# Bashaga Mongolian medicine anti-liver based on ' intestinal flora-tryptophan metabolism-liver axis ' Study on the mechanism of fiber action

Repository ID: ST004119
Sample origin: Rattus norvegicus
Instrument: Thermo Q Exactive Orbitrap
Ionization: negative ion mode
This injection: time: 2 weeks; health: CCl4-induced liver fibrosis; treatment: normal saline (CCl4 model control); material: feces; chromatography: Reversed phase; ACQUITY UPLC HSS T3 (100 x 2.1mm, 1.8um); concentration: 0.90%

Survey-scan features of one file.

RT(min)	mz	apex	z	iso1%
9.06	494.7897	3.1e4	-	-
9.06	244.8845	3.0e4	-	-
9.06	159.8591	2.6e4	-	-
9.06	255.7911	2.3e4	-	-
9.06	205.9226	2.3e4	-	-
9.06	269.9067	2.2e4	-	-
9.06	257.8565	2.0e4	-	-
9.06	125.8978	1.9e4	-	-
9.06	375.8317	1.9e4	-	-
9.06	325.8539	1.9e4	-	-
9.06	200.8506	1.8e4	-	-
9.10	325.2748	8.4e4	-	-
9.10	218.8529	2.7e4	-	-
9.10	627.4835	2.4e4	-	-
9.10	174.9255	2.0e4	-	-
9.10	177.0913	2.0e4	-	-
9.10	198.8638	1.8e4	-	-
9.10	121.9034	1.8e4	-	-
9.13	187.9410	3.1e5	-	-
9.13	207.9305	3.0e5	-	-
9.13	297.2434	2.9e5	1	12
9.13	375.2904	2.4e5	-	-
9.13	469.3324	1.7e5	-	-
9.13	159.8858	9.9e4	-	-
9.13	182.9185	9.2e4	-	-
9.13	226.9087	8.8e4	-	-
9.13	145.9299	8.6e4	-	-
9.13	462.0796	7.3e4	-	-
9.13	229.9156	6.5e4	-	-
9.13	161.8834	6.0e4	-	-
9.13	248.9216	4.0e4	-	-
9.13	232.9311	3.9e4	-	-
9.13	471.3103	3.7e4	-	-
9.13	420.8416	3.6e4	-	-
9.13	188.8939	2.5e4	-	-
9.17	247.8922	1.8e5	-	-
9.17	482.1463	8.8e4	-	-
9.17	473.3635	6.1e4	-	-
9.17	513.3199	5.8e4	-	-
9.17	249.8916	5.5e4	-	-
